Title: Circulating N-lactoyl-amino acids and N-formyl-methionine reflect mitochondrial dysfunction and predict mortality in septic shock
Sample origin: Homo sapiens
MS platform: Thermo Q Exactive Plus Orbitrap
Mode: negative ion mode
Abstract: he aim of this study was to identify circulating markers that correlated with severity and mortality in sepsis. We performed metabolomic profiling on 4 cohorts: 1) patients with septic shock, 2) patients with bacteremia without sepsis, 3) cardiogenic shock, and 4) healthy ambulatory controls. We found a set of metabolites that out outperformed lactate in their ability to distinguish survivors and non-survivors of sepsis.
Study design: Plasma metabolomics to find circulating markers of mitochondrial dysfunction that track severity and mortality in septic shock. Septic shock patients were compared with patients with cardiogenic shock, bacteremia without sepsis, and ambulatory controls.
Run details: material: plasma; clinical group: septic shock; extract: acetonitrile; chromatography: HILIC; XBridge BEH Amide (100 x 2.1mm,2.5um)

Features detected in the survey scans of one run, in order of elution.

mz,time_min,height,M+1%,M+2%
206.067,5.32,2.4e5,-,-
234.955,5.32,2.4e5,-,-
373.114,5.32,1.8e5,-,-
462.093,5.32,1.4e5,-,-
126.905,5.32,1.0e5,-,-
351.111,5.32,8.8e4,-,-
283.264,5.32,7.6e4,-,-
102.064,5.32,6.9e4,-,-
322.083,5.34,1.3e6,-,-
264.122,5.34,1.3e6,27,-
193.035,5.34,1.1e6,-,-
171.041,5.34,5.5e5,-,-
337.095,5.34,5.0e5,-,-
353.090,5.34,4.9e5,-,-
176.056,5.34,4.6e5,-,-
328.103,5.34,4.5e5,-,-
313.023,5.34,3.9e5,-,-
357.049,5.34,3.3e5,-,-
415.184,5.34,3.2e5,-,-
486.148,5.34,2.7e5,-,-
342.069,5.34,2.5e5,-,-
266.070,5.34,2.3e5,-,-
325.040,5.34,2.3e5,-,-
251.077,5.34,2.3e5,-,-
373.006,5.34,2.1e5,-,-
325.095,5.34,1.7e5,-,-
236.078,5.34,1.5e5,-,-
345.104,5.34,1.2e5,-,-
114.936,5.34,1.1e5,-,-
192.051,5.34,1.1e5,-,-
92.026,5.34,1.1e5,-,-
146.025,5.34,9.7e4,-,-
359.099,5.36,1.2e6,16,-
321.114,5.36,1.1e6,-,-
135.026,5.36,9.7e5,-,-
215.092,5.36,3.5e5,-,-
157.062,5.36,3.5e5,-,-
88.041,5.36,2.9e5,-,-
317.074,5.36,1.2e5,-,-
99.020,5.36,1.2e5,-,-
156.012,5.36,8.8e4,-,-
271.094,5.38,6.7e5,-,-
373.126,5.38,6.0e5,-,-
83.014,5.38,5.7e5,-,-
366.109,5.38,2.3e5,-,-
345.000,5.38,1.5e5,-,-
248.973,5.38,1.4e5,-,-
232.083,5.38,1.4e5,-,-
204.977,5.38,1.0e5,-,-
312.823,5.38,9.8e4,-,-
302.954,5.38,8.2e4,-,-
127.015,5.38,6.4e4,-,-
142.975,5.40,1.1e6,14,21
101.061,5.40,9.5e5,-,-
247.023,5.40,9.3e5,-,-
523.180,5.40,5.8e5,-,-
155.046,5.40,5.8e5,-,-
225.062,5.40,3.2e5,-,-
283.104,5.40,3.1e5,-,-
122.025,5.40,6.6e4,-,-
141.030,5.40,6.2e4,-,-
200.033,5.42,3.5e5,-,-
303.120,5.42,2.6e5,-,-
215.104,5.42,2.1e5,-,-
146.082,5.42,1.7e5,-,-
215.015,5.42,1.2e5,-,-
338.058,5.42,1.2e5,-,-
244.113,5.42,9.3e4,-,-
283.053,5.42,8.2e4,-,-
171.066,5.44,6.9e5,-,-
577.131,5.44,4.8e5,-,-
209.022,5.44,3.6e5,-,-
343.074,5.44,2.9e5,-,-
127.077,5.44,2.6e5,-,-
190.011,5.44,2.1e5,-,-
435.031,5.44,2.1e5,-,-
217.012,5.44,1.8e5,-,-
168.991,5.44,1.8e5,-,-
264.998,5.44,1.5e5,-,-
140.035,5.44,1.2e5,-,-
400.931,5.44,9.6e4,-,-
294.960,5.44,8.2e4,-,-
604.866,5.46,4.9e5,-,-
233.007,5.46,4.4e5,-,-
533.105,5.46,4.2e5,-,-
187.001,5.46,4.0e5,-,-
434.948,5.46,3.8e5,-,-
116.978,5.46,2.8e5,-,-
606.864,5.46,2.5e5,-,-
289.033,5.46,2.2e5,-,-
436.906,5.46,2.2e5,-,-
143.970,5.46,2.1e5,-,-
258.964,5.46,1.5e5,-,-
105.047,5.46,1.1e5,-,-
592.831,5.46,1.1e5,-,-
736.797,5.46,9.3e4,-,-
436.946,5.46,7.5e4,-,-
546.824,5.46,7.3e4,-,-
130.931,5.46,6.2e4,-,-
335.930,5.48,1.1e6,9,16
